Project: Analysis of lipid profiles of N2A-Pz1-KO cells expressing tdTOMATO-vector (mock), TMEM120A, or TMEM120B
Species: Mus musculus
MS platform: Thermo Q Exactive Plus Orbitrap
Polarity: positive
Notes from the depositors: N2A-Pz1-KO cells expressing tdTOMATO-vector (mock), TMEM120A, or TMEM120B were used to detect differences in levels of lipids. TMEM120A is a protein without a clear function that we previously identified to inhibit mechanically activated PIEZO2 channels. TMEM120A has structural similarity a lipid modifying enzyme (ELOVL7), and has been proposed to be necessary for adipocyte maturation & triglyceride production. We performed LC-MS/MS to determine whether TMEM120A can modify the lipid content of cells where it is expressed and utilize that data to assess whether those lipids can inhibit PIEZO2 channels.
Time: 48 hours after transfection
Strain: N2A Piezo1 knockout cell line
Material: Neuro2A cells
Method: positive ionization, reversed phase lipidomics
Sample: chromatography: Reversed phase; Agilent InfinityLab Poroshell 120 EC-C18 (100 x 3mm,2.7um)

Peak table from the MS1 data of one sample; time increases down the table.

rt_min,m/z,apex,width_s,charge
10.51,788.6086,2.1e5,12,1
10.51,434.4201,2.1e5,18,-
10.54,348.2742,1.6e6,13,-
10.54,296.2581,3.7e5,13,1
10.54,301.2133,2.4e5,13,-
10.54,321.2421,1.9e5,4,-
10.56,320.2581,9.4e5,12,1
10.56,325.2135,2.9e5,13,1
10.56,628.1944,2.3e5,13,1
10.56,239.2367,2.0e5,14,-
10.56,245.2261,1.9e5,12,-
10.57,369.2398,3.5e5,12,1
10.57,703.5072,2.6e5,13,2
10.57,683.5428,2.2e5,9,-
10.58,304.2607,1.4e6,14,1
10.58,379.2622,3.1e5,12,1
10.58,744.5825,2.3e5,10,1
10.60,376.3418,6.0e5,13,1
10.60,337.2708,5.5e5,17,1
10.60,744.4780,5.0e5,16,1
10.60,315.2891,4.6e5,17,1
10.60,681.4942,3.8e5,10,2
10.60,349.2775,3.3e5,13,-
10.60,374.3070,2.8e5,12,-
10.60,668.4495,2.5e5,11,1
10.60,679.4733,2.0e5,18,-
10.61,327.3367,5.0e5,14,1
10.61,690.4697,4.1e5,28,1
10.63,283.2741,1.1e6,17,1
10.63,510.3462,1.1e6,16,1
10.63,510.4358,8.3e5,11,1
10.63,659.9828,2.7e5,11,-
10.64,654.3681,3.5e5,12,1
10.64,724.4462,2.5e5,11,1
10.65,558.3550,4.9e5,13,1
10.65,738.4617,2.4e5,13,1
10.65,668.4860,2.2e5,17,1
10.67,552.3034,6.0e5,17,1
10.67,337.2821,4.6e5,13,1
10.67,240.2683,3.5e5,17,-
10.68,678.4699,5.3e5,20,-
10.68,659.4810,3.8e5,8,1
10.68,453.3183,3.2e5,13,-
10.68,700.5564,2.2e5,11,1
10.70,314.3049,4.6e5,13,-
10.70,303.2890,3.8e5,12,1
10.70,320.3156,3.1e5,11,-
10.70,666.4703,2.2e5,13,-
10.71,637.4680,4.0e5,11,2
10.71,401.3411,3.9e5,18,1
10.72,538.3864,5.4e5,9,1
10.72,325.2708,2.5e5,9,-
10.72,594.3762,2.2e5,13,1
10.72,321.2786,2.1e5,11,-
10.72,285.2210,1.9e5,11,-
10.74,576.4020,8.0e5,13,1
10.74,398.3262,5.6e5,22,1
10.74,615.4549,4.1e5,8,2
10.74,381.2996,2.8e5,19,-
10.74,590.4412,2.4e5,12,1
10.74,411.2526,2.1e5,13,-
10.74,562.3501,1.9e5,13,-
10.75,584.4282,1.8e6,13,1
10.75,386.3255,9.0e5,12,1
10.75,403.2816,4.7e5,19,1
10.75,358.3100,4.3e5,11,1
10.75,606.4102,3.7e5,13,1
10.77,364.3434,6.1e5,13,1
10.77,402.3575,5.5e5,13,1
10.77,656.5303,2.5e5,11,1
10.77,395.2556,1.9e5,13,-
10.78,339.2891,1.5e6,13,1
10.78,381.3700,8.7e5,11,1
10.78,466.4100,7.0e5,11,1
10.78,331.2240,3.6e5,12,1
10.78,710.4966,2.9e5,19,1
10.78,583.5122,2.8e5,12,-
10.78,648.4230,2.3e5,15,1
10.78,307.2265,2.2e5,11,-
10.78,503.3705,2.1e5,12,-
10.79,449.3618,6.0e5,11,1
10.79,417.3359,4.4e5,12,1
10.79,593.4417,3.9e5,10,1
10.79,526.4463,2.5e5,12,1
10.79,299.1954,2.0e5,13,-
10.79,498.4151,1.9e5,12,-
10.81,568.4932,1.2e6,11,1
10.81,466.3290,1.1e6,11,1
10.81,308.2341,2.3e5,12,-
10.81,400.3226,2.2e5,13,-
10.81,488.3109,1.9e5,13,-
10.81,477.3933,1.9e5,11,-
10.82,297.2785,1.7e6,13,-
10.82,478.4463,1.3e6,11,1
10.82,439.3198,1.1e6,12,1
10.82,582.5088,7.9e5,12,-
10.82,265.2523,7.5e5,13,-
10.82,429.2973,4.6e5,13,-
10.82,457.3299,4.5e5,14,1
10.82,434.3642,4.2e5,13,1
10.82,504.4426,3.7e5,11,1
10.82,438.3234,2.7e5,12,-
10.82,464.4306,2.5e5,10,1
10.82,399.3257,2.4e5,13,-
10.82,462.3956,2.4e5,11,-
10.82,662.4021,2.1e5,13,-
10.84,368.4247,7.7e5,13,1
10.84,571.9305,2.4e5,11,-
10.84,360.2741,2.3e5,13,-
10.84,360.3468,1.8e5,12,-
10.85,492.4620,5.7e5,13,1
10.85,556.3370,5.3e5,13,1
10.85,309.2896,3.0e5,16,1
10.85,612.5041,2.6e5,10,-
10.86,422.3835,7.9e5,12,1
10.88,682.5012,1.8e6,12,1
10.88,490.3266,6.6e5,13,1
10.88,571.4286,3.4e5,10,-
10.88,298.2818,3.3e5,11,-
10.88,536.4071,3.1e5,13,1
10.89,704.4846,3.6e5,16,1
10.89,239.2246,2.1e5,82,-
10.91,448.3628,4.3e5,12,-
10.91,326.2799,2.1e5,10,-
10.92,487.4467,1.3e6,12,1
10.93,436.3784,6.2e5,15,-
10.93,474.4345,4.5e5,12,1
10.93,549.4158,3.4e5,9,2
10.93,453.2186,2.6e5,14,1
10.93,424.3418,1.8e5,12,-
10.95,441.3337,2.8e5,14,1
10.95,225.2089,2.8e5,55,-
10.95,554.3394,2.6e5,13,1
10.95,568.4783,2.4e5,11,1
10.95,506.4568,1.9e5,17,-
10.98,402.3212,7.0e5,12,1
10.99,527.4027,2.8e5,10,2
10.99,736.5120,2.1e5,21,1
10.99,386.3989,2.0e5,13,-
10.99,385.2945,1.9e5,11,-
11.00,692.4856,1.7e6,12,1
11.00,407.2767,4.8e5,12,1
11.00,540.3236,2.7e5,25,1
11.00,504.4620,2.2e5,14,1
11.02,417.3571,1.5e6,13,1
11.02,462.4150,4.4e5,13,1
11.02,582.3762,4.2e5,13,-
11.02,378.3575,3.2e5,14,1
11.03,433.3521,3.3e5,15,1
11.03,505.3896,2.3e5,11,2
11.03,992.7452,2.0e5,13,1
11.05,576.1631,7.0e5,13,-
11.05,455.3340,6.0e5,15,-
11.05,708.5169,4.9e5,15,1
11.05,599.1526,4.7e5,12,1
11.05,298.2738,3.4e5,13,-
11.05,367.2032,2.5e5,10,-
11.05,561.1393,2.5e5,13,1
11.05,465.3356,2.2e5,11,1
11.06,664.2755,1.1e6,12,1
11.06,325.2111,8.5e5,13,1
11.06,349.2110,3.8e5,10,1
11.06,678.2911,3.6e5,12,-
11.06,343.2032,2.1e5,10,1
11.07,524.4520,2.4e5,13,-
11.09,328.3207,6.8e5,13,1
11.09,708.4805,6.3e5,13,1
11.09,303.2290,5.1e5,12,1
11.09,664.4543,2.1e5,14,-
11.10,305.2447,3.3e5,8,1
11.12,300.2894,9.3e5,12,1
11.12,283.2629,7.9e5,12,1
11.12,948.7187,2.5e5,11,1
11.13,608.3919,3.4e5,16,1
11.13,299.2578,1.9e5,16,-
11.14,750.5273,1.3e6,28,1
11.14,405.2972,4.5e5,14,1
11.16,718.5010,9.4e5,15,1
11.16,400.3418,6.2e5,13,1
11.16,574.3841,4.4e5,12,1
11.16,270.2424,3.1e5,11,1
11.16,904.6925,3.1e5,13,1
11.16,383.3152,2.8e5,13,-
11.16,459.4152,2.7e5,10,1
11.16,560.3707,2.6e5,14,1
11.17,228.1956,1.8e6,13,1
11.17,473.4310,1.8e6,12,1
11.17,406.3523,1.7e6,12,1
11.17,244.1904,4.6e5,18,1
11.17,348.3467,3.2e5,12,-
11.17,377.3368,1.9e5,12,-
11.19,362.3623,1.3e6,12,1
11.19,408.3080,1.1e6,13,-
11.19,431.3840,8.3e5,13,1
11.19,353.3045,5.5e5,13,1
11.19,355.2604,5.3e5,12,1
11.19,383.2935,3.8e5,12,1
11.19,480.4255,2.4e5,13,1
11.19,702.2129,2.2e5,13,1
11.20,411.3076,1.3e6,13,1
